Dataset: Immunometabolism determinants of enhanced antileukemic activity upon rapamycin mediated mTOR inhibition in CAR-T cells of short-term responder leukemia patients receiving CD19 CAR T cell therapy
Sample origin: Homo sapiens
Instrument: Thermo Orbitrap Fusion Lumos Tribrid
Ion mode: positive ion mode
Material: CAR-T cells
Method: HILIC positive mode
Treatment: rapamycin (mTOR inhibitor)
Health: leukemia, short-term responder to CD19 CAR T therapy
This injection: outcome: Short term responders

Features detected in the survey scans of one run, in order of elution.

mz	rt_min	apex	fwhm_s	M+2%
144.989	1.09	3.8e5	10	-
128.107	1.09	3.6e5	2	-
340.358	1.09	3.4e5	3	-
245.175	1.09	2.9e5	3	-
171.102	1.09	2.8e5	5	-
507.272	1.09	2.8e5	2	-
149.132	1.09	2.7e5	4	-
118.123	1.09	2.6e5	9	-
351.180	1.09	2.6e5	3	-
83.049	1.09	2.1e5	7	-
671.358	1.09	1.4e6	3	-
192.138	1.09	1.4e6	3	-
354.337	1.09	1.3e6	4	-
109.101	1.09	9.8e5	8	-
387.347	1.09	7.5e5	2	-
158.154	1.09	7.2e5	4	-
369.336	1.09	5.4e5	2	-
404.374	1.09	5.0e5	2	-
492.477	1.09	4.7e5	3	-
722.447	1.09	4.6e5	4	-
368.316	1.09	3.9e5	6	-
471.368	1.09	3.8e5	5	-
415.379	1.09	3.4e5	3	-
397.368	1.09	3.4e5	3	-
249.206	1.09	3.2e5	3	-
510.283	1.09	3.1e5	4	-
93.070	1.09	2.8e5	4	-
169.086	1.09	2.6e5	9	-
83.086	1.09	2.6e5	5	-
109.076	1.09	1.3e5	5	-
249.258	1.10	1.4e6	3	-
81.070	1.10	1.1e6	5	-
256.264	1.10	8.8e5	4	-
80.049	1.10	8.2e5	7	-
105.954	1.10	6.4e5	7	-
123.117	1.10	5.9e5	6	-
97.101	1.10	5.1e5	3	-
79.042	1.10	3.1e5	9	-
452.394	1.10	2.9e5	3	-
111.117	1.10	2.8e5	2	-
235.913	1.10	2.5e5	5	-
411.347	1.11	7.0e5	4	-
159.080	1.11	6.8e5	3	-
385.177	1.11	6.4e5	4	-
397.331	1.11	6.2e5	4	-
268.139	1.11	3.9e5	3	-
468.332	1.11	3.6e5	3	-
571.221	1.11	2.7e5	3	-
400.306	1.11	2.7e5	2	-
429.357	1.11	2.6e5	3	-
137.133	1.11	2.6e5	5	-
371.316	1.11	2.3e5	3	-
413.326	1.11	2.3e5	3	-
147.977	1.11	2.3e5	7	-
422.311	1.12	1.2e6	3	-
348.311	1.12	1.1e6	3	-
509.280	1.12	7.3e5	6	-
506.405	1.12	7.0e5	5	-
401.326	1.12	5.2e5	3	-
438.379	1.12	4.7e5	6	-
335.295	1.12	4.5e5	5	-
229.142	1.12	4.5e5	5	-
254.160	1.12	4.4e5	3	-
424.363	1.12	3.6e5	3	-
239.237	1.12	3.6e5	2	-
234.185	1.12	3.2e5	5	-
402.358	1.12	2.7e5	4	-
290.160	1.12	2.1e5	6	-
121.966	1.13	1.5e6	18	-
263.237	1.13	7.5e5	4	-
611.157	1.13	5.7e5	2	-
444.332	1.13	5.0e5	3	-
156.113	1.13	5.0e5	11	-
418.353	1.13	4.9e5	3	-
496.421	1.13	4.5e5	5	-
319.300	1.13	4.4e5	3	-
242.211	1.13	2.6e5	4	-
164.007	1.13	2.0e5	2	-
271.191	1.13	1.5e5	4	-
270.243	1.13	1.4e5	5	-
523.222	1.14	8.6e5	4	-
123.964	1.14	7.4e5	27	-
482.405	1.14	7.0e5	4	-
500.244	1.14	5.4e5	4	-
370.332	1.14	4.3e5	4	-
106.065	1.14	3.4e5	9	-
481.248	1.14	2.8e5	3	-
326.305	1.14	2.6e5	4	-
193.122	1.14	1.9e5	4	-
74.096	1.15	1.5e6	4	-
131.107	1.15	1.0e6	3	-
353.268	1.15	8.9e5	4	-
468.389	1.15	6.4e5	4	-
417.203	1.15	5.9e5	3	-
431.350	1.15	3.8e5	3	-
245.226	1.15	3.7e5	3	-
99.055	1.15	3.6e5	4	-
258.206	1.15	3.3e5	2	-
488.358	1.15	3.2e5	2	-
454.426	1.15	2.7e5	5	-
